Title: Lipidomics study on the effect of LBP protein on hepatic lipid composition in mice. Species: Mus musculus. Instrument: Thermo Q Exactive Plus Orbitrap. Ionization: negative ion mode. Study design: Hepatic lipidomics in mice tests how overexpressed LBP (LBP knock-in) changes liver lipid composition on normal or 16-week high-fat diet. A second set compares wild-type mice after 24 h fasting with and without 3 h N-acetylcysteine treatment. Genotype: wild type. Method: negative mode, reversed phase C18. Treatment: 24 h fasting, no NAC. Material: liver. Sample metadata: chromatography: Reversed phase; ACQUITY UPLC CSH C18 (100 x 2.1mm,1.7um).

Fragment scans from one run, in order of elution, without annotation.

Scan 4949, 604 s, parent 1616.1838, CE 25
770.570 ... 100; 279.233 ... 88; 283.264 ... 29; 508.340 ... 6; 830.592 ... 5; 85.618 ... 4

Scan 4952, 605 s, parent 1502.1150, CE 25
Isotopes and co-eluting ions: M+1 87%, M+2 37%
281.248 ... 100; 716.524 ... 85; 255.233 ... 48; 452.278 ... 6

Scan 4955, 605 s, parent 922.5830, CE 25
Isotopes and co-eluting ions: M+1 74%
112.985 ... 100; 922.582 ... 53; 327.234 ... 43; 790.535 ... 32; 283.265 ... 22; 301.234 ... 15; 628.247 ... 8; 166.190 ... 8; 365.114 ... 8; 168.044 ... 7

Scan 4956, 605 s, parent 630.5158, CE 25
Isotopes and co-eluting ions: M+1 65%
301.218 ... 100; 254.250 ... 94; 398.943 ... 83; 370.245 ... 75; 276.085 ... 74; 225.923 ... 72; 193.823 ... 71

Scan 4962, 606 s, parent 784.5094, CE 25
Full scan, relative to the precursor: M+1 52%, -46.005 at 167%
281.249 ... 100; 716.524 ... 57; 255.233 ... 46; 301.207 ... 8; 452.279 ... 7

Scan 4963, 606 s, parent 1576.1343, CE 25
303.233 ... 100; 283.267 ... 63; 327.233 ... 47; 766.541 ... 46; 767.544 ... 42; 791.543 ... 41; 790.539 ... 38; 304.236 ... 28; 284.270 ... 16; 480.308 ... 16; 328.236 ... 11; 301.216 ... 9; 259.244 ... 7; 140.011 ... 7; 481.311 ... 6; 78.958 ... 4; 767.399 ... 4; 1070.509 ... 3

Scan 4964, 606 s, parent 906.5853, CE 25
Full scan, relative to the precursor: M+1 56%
906.591 ... 100; 327.233 ... 85; 774.546 ... 73; 283.240 ... 30; 464.315 ... 21; 403.261 ... 20; 846.590 ... 18; 301.219 ... 16; 303.233 ... 15; 446.306 ... 7; 119.850 ... 7; 122.000 ... 7; 116.974 ... 7; 744.551 ... 7; 902.698 ... 6; 229.197 ... 6; 785.378 ... 6; 110.935 ... 6

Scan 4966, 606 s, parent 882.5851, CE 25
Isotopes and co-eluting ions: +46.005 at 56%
331.264 ... 100; 882.590 ... 66; 750.543 ... 48; 822.596 ... 35; 307.264 ... 32; 335.296 ... 13; 96.959 ... 13; 436.285 ... 13; 330.253 ... 10; 303.233 ... 10; 375.231 ... 10; 279.233 ... 6; 329.250 ... 5; 168.037 ... 5; 283.265 ... 4; 792.542 ... 4; 122.000 ... 4; 844.897 ... 4

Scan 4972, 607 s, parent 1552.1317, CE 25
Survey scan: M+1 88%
303.233 ... 100; 766.539 ... 77; 283.264 ... 39; 480.310 ... 10; 259.243 ... 6

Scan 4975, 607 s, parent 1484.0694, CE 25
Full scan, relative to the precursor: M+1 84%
303.233 ... 100; 281.248 ... 74; 766.539 ... 72; 716.523 ... 50; 283.264 ... 39; 255.233 ... 27; 480.309 ... 9; 259.243 ... 6; 140.011 ... 5; 253.218 ... 4; 452.280 ... 4; 196.038 ... 3

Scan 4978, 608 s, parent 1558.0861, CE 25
303.233 ... 100; 283.266 ... 72; 327.233 ... 59; 791.543 ... 50; 790.540 ... 48; 767.544 ... 42; 304.236 ... 41; 766.541 ... 38; 284.269 ... 23; 480.310 ... 21; 328.236 ... 18; 301.227 ... 11; 140.011 ... 9; 481.314 ... 7; 768.543 ... 7; 462.296 ... 6; 78.958 ... 6; 229.196 ... 5

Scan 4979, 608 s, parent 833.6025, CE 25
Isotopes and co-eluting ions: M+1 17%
773.580 ... 100; 280.236 ... 81; 279.233 ... 61; 281.239 ... 45; 284.267 ... 27; 283.264 ... 20; 285.270 ... 14; 282.242 ... 13; 772.579 ... 10; 771.574 ... 7; 85.952 ... 4; 509.346 ... 4; 510.350 ... 4

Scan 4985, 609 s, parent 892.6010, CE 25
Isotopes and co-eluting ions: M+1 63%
832.588 ... 100; 327.233 ... 94; 297.280 ... 59; 283.242 ... 35; 522.355 ... 16; 722.387 ... 4; 254.251 ... 3; 356.070 ... 3; 195.845 ... 3; 229.199 ... 3; 109.991 ... 3; 224.069 ... 3; 144.890 ... 3

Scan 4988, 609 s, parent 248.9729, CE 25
248.973 ... 100; 249.035 ... 1; 249.150 ... 1

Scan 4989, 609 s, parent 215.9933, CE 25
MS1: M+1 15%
215.993 ... 100; 144.009 ... 2

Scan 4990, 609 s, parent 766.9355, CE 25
303.233 ... 100; 283.264 ... 42; 304.236 ... 9; 480.309 ... 8; 259.243 ... 7; 140.011 ... 4; 284.268 ... 3

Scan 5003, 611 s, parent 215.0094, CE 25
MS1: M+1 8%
215.009 ... 100; 215.128 ... 1; 214.961 ... 1; 215.058 ... 1; 214.970 ... 1

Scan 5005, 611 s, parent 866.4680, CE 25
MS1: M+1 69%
866.464 ... 100; 806.420 ... 53; 848.451 ... 31; 283.265 ... 28; 546.232 ... 24; 303.233 ... 23; 196.895 ... 16; 806.599 ... 13; 141.959 ... 13; 179.891 ... 10; 152.995 ... 10; 331.265 ... 8; 78.958 ... 8; 301.223 ... 7; 419.257 ... 6; 764.523 ... 6; 196.038 ... 5; 463.155 ... 5

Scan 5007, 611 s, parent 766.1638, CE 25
303.233 ... 100; 283.264 ... 40; 480.310 ... 9; 259.243 ... 7; 140.011 ... 4

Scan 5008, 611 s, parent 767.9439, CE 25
303.233 ... 100; 304.236 ... 89; 283.264 ... 45; 284.268 ... 32; 481.314 ... 10; 480.308 ... 7; 305.239 ... 7; 259.243 ... 7; 140.011 ... 6; 260.246 ... 6; 196.038 ... 5

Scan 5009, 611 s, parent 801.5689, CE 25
801.568 ... 100; 307.264 ... 77; 279.233 ... 57; 283.265 ... 29; 311.295 ... 16; 152.994 ... 8; 280.236 ... 6; 89.062 ... 4; 231.002 ... 4; 78.958 ... 3; 199.231 ... 3; 360.785 ... 3; 411.819 ... 3; 108.988 ... 3; 75.088 ... 3

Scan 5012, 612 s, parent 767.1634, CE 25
303.233 ... 100; 304.236 ... 80; 283.264 ... 44; 284.268 ... 29; 481.314 ... 9; 480.309 ... 7; 259.243 ... 7; 140.011 ... 6; 260.246 ... 5; 196.038 ... 3

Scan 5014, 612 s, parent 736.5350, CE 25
303.233 ... 100; 736.530 ... 29; 450.298 ... 14; 259.243 ... 8; 432.290 ... 5

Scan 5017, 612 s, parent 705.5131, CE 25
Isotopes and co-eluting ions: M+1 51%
279.233 ... 100; 301.238 ... 19; 96.080 ... 11; 599.235 ... 11; 615.246 ... 10; 188.907 ... 10; 351.670 ... 10; 97.056 ... 9; 146.928 ... 9; 200.992 ... 9; 105.880 ... 8

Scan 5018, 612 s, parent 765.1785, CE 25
301.236 ... 100; 303.233 ... 86; 304.235 ... 84; 255.233 ... 44; 256.238 ... 40; 329.246 ... 39; 330.250 ... 35; 281.252 ... 27; 705.553 ... 25; 282.250 ... 23; 118.118 ... 21; 182.934 ... 19; 110.954 ... 19

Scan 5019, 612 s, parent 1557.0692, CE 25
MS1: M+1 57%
303.233 ... 100; 283.264 ... 48; 767.543 ... 39; 766.539 ... 37; 304.236 ... 29; 284.269 ... 12; 480.308 ... 10; 259.244 ... 7; 1557.050 ... 5; 301.207 ... 4; 767.398 ... 4; 140.011 ... 4; 766.395 ... 3; 481.313 ... 3; 301.241 ... 3

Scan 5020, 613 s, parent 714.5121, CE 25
279.233 ... 100; 255.233 ... 30; 714.509 ... 24; 301.213 ... 10; 452.279 ... 6

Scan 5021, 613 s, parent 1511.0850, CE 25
303.233 ... 100; 281.248 ... 83; 766.540 ... 47; 283.264 ... 43; 767.543 ... 41; 742.541 ... 37; 743.543 ... 33; 304.236 ... 26; 282.252 ... 24; 279.233 ... 15; 284.268 ... 11; 480.309 ... 10; 307.263 ... 6; 259.243 ... 5; 140.011 ... 5; 280.236 ... 4; 478.295 ... 3; 196.037 ... 3

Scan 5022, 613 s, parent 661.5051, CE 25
615.555 ... 100; 301.229 ... 52; 144.890 ... 49; 611.369 ... 46; 419.025 ... 40; 262.751 ... 36; 279.729 ... 35; 93.982 ... 33

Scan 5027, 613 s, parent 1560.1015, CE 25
303.233 ... 100; 329.249 ... 65; 283.264 ... 63; 792.556 ... 43; 793.559 ... 41; 766.540 ... 38; 767.543 ... 35; 304.236 ... 29; 330.252 ... 22; 284.268 ... 16; 480.309 ... 14; 309.280 ... 7; 259.243 ... 6; 140.011 ... 6; 481.312 ... 5; 196.038 ... 4; 285.258 ... 4; 78.958 ... 3

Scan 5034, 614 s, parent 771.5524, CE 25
279.233 ... 100; 280.236 ... 71; 283.264 ... 33; 284.268 ... 28; 305.240 ... 16; 304.236 ... 12; 306.242 ... 11; 509.345 ... 6; 285.271 ... 6; 303.233 ... 6; 168.043 ... 5; 286.273 ... 5; 307.246 ... 5; 508.344 ... 4

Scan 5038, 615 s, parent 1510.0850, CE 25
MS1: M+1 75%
303.233 ... 100; 281.249 ... 76; 766.540 ... 73; 742.540 ... 60; 283.264 ... 41; 307.264 ... 33; 255.233 ... 11; 480.311 ... 10; 279.233 ... 10; 259.243 ... 6; 140.011 ... 5; 196.037 ... 3; 478.296 ... 3

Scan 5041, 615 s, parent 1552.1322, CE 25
303.233 ... 100; 766.540 ... 80; 283.264 ... 42; 480.309 ... 10; 259.243 ... 6

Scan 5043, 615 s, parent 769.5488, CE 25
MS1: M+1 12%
304.236 ... 100; 769.550 ... 78; 305.239 ... 71; 303.233 ... 61; 284.268 ... 42; 283.264 ... 29; 285.271 ... 27; 306.242 ... 25; 482.315 ... 9; 481.314 ... 7; 260.246 ... 7; 286.273 ... 7; 140.011 ... 7; 483.320 ... 6; 259.243 ... 5; 307.263 ... 4; 261.250 ... 3; 301.214 ... 3

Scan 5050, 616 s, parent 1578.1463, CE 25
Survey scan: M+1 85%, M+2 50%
303.233 ... 100; 766.540 ... 72; 283.264 ... 43; 480.309 ... 10; 259.243 ... 6; 140.011 ... 4

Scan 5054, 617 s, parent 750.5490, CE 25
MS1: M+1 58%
303.233 ... 100; 305.249 ... 92; 331.264 ... 79; 750.543 ... 66; 283.264 ... 36; 329.247 ... 14; 464.316 ... 10; 462.299 ... 8; 436.285 ... 7; 301.231 ... 7; 259.242 ... 6; 418.273 ... 4; 391.907 ... 3

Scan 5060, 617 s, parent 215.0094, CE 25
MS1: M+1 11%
215.009 ... 100; 214.961 ... 1; 215.128 ... 1; 214.970 ... 1

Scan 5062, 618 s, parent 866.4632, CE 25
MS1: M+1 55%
866.463 ... 100; 806.419 ... 52; 331.264 ... 47; 806.605 ... 46; 283.265 ... 30; 546.231 ... 27; 848.453 ... 24; 303.234 ... 23; 196.894 ... 18; 141.959 ... 12; 419.258 ... 11; 152.995 ... 9; 179.891 ... 8; 764.524 ... 8; 301.224 ... 8; 78.958 ... 7; 463.155 ... 6; 544.215 ... 6

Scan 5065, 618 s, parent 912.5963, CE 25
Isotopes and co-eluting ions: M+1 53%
303.233 ... 100; 912.601 ... 70; 750.543 ... 32; 780.559 ... 28; 297.278 ... 22; 580.231 ... 8; 403.262 ... 7; 259.243 ... 7; 301.215 ... 6; 464.317 ... 5; 820.460 ... 5; 494.323 ... 4; 446.307 ... 4; 428.924 ... 3

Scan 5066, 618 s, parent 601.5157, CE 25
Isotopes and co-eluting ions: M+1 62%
301.204 ... 100; 301.243 ... 68; 118.966 ... 42; 98.033 ... 41

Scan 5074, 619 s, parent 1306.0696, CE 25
303.233 ... 100; 767.541 ... 63; 766.540 ... 45; 283.265 ... 37; 304.236 ... 28; 284.268 ... 11; 480.311 ... 10; 301.207 ... 8; 301.241 ... 5; 1243.238 ... 4; 294.146 ... 4; 140.170 ... 4; 1186.271 ... 4; 153.046 ... 4; 618.491 ... 4

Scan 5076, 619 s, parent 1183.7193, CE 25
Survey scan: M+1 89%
152.995 ... 100; 279.233 ... 59; 1183.722 ... 53; 433.235 ... 34; 415.227 ... 22; 78.958 ... 22; 431.221 ... 20; 277.217 ... 18; 693.452 ... 15; 301.233 ... 14; 695.463 ... 11; 301.195 ... 8; 413.211 ... 8; 171.005 ... 7; 452.664 ... 5; 242.989 ... 5; 391.863 ... 5

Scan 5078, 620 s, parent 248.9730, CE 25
248.973 ... 100; 249.034 ... 1; 248.911 ... 1

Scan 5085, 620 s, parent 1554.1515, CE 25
279.233 ... 100; 742.540 ... 43; 743.543 ... 40; 283.264 ... 34; 280.236 ... 26; 284.267 ... 9; 480.311 ... 5; 140.011 ... 3

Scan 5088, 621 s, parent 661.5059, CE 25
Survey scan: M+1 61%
301.210 ... 100; 168.060 ... 51; 301.242 ... 47; 210.800 ... 42

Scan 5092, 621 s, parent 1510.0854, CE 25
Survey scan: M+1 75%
303.233 ... 100; 279.233 ... 100; 766.539 ... 76; 283.264 ... 71; 742.540 ... 63; 480.310 ... 16; 259.243 ... 5; 140.011 ... 4; 196.037 ... 4

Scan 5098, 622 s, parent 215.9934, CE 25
215.993 ... 100; 144.009 ... 2; 172.003 ... 1

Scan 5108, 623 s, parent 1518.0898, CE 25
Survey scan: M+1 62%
279.233 ... 100; 774.545 ... 78; 327.233 ... 64; 742.540 ... 61; 283.270 ... 28; 331.264 ... 23; 303.233 ... 20; 464.314 ... 18; 766.540 ... 15; 750.544 ... 15; 283.238 ... 8; 743.541 ... 7; 480.309 ... 7; 446.306 ... 6; 280.236 ... 6; 140.011 ... 4; 196.037 ... 4; 78.958 ... 4

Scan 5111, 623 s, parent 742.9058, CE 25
279.233 ... 100; 283.264 ... 33; 280.236 ... 8; 480.310 ... 6

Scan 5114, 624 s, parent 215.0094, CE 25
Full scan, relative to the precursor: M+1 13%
215.009 ... 100; 215.058 ... 1; 215.127 ... 1; 215.049 ... 1

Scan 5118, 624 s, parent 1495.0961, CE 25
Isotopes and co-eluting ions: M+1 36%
331.264 ... 100; 279.233 ... 87; 750.545 ... 48; 751.549 ... 47; 743.544 ... 41; 742.540 ... 40; 332.267 ... 34; 283.264 ... 30; 280.236 ... 25; 436.284 ... 13; 284.268 ... 9; 301.224 ... 5; 78.958 ... 4; 418.272 ... 4; 437.288 ... 4; 140.011 ... 3; 480.306 ... 3

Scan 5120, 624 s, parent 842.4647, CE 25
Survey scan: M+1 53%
782.626 ... 100; 842.464 ... 63; 782.422 ... 33; 279.233 ... 11; 774.547 ... 9; 168.042 ... 9; 327.232 ... 9; 824.451 ... 7; 283.269 ... 7; 196.895 ... 6; 141.960 ... 6; 78.958 ... 6; 781.621 ... 4; 152.995 ... 4; 179.891 ... 4; 740.521 ... 3; 86.958 ... 3; 419.256 ... 3

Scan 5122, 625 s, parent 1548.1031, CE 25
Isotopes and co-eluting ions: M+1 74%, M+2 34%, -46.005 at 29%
279.233 ... 100; 804.555 ... 68; 742.541 ... 66; 327.232 ... 63; 297.279 ... 34; 283.271 ... 28; 494.326 ... 12; 303.234 ... 10; 283.238 ... 9; 480.312 ... 7; 766.538 ... 6; 140.011 ... 4; 924.760 ... 3; 88.903 ... 3; 104.224 ... 3; 389.857 ... 3; 141.087 ... 3

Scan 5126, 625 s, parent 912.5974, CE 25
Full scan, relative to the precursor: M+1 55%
303.233 ... 100; 912.599 ... 62; 780.554 ... 47; 297.280 ... 38; 494.325 ... 8; 433.274 ... 5; 152.995 ... 5; 112.985 ... 5; 259.243 ... 4; 476.315 ... 4

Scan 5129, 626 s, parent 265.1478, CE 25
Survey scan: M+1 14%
265.148 ... 100; 96.959 ... 5

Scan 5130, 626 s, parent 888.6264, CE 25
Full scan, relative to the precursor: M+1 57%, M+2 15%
888.624 ... 100; 279.232 ... 2; 222.149 ... 1; 756.554 ... 1; 796.462 ... 1; 580.235 ... 1; 297.279 ... 1; 301.237 ... 1

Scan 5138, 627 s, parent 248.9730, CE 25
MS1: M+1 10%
248.973 ... 100; 249.036 ... 1; 249.150 ... 1

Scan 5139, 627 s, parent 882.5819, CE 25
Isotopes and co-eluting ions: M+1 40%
303.233 ... 100; 882.587 ... 63; 822.600 ... 56; 750.544 ... 54; 331.264 ... 34; 359.295 ... 31; 403.262 ... 14; 283.264 ... 14; 255.233 ... 13; 305.249 ... 12; 464.315 ... 11; 792.554 ... 7; 122.000 ... 5; 446.302 ... 5; 259.243 ... 5; 309.279 ... 4; 333.281 ... 4; 281.249 ... 3

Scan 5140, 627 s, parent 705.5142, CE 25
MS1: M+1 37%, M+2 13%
255.232 ... 100; 256.236 ... 76; 281.249 ... 58; 279.232 ... 54; 277.218 ... 54; 269.247 ... 14; 551.991 ... 12; 228.931 ... 11; 134.957 ... 10

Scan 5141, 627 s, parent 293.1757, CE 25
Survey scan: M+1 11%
236.105 ... 100; 221.154 ... 71; 293.178 ... 57; 220.146 ... 17; 193.159 ... 12; 249.184 ... 7
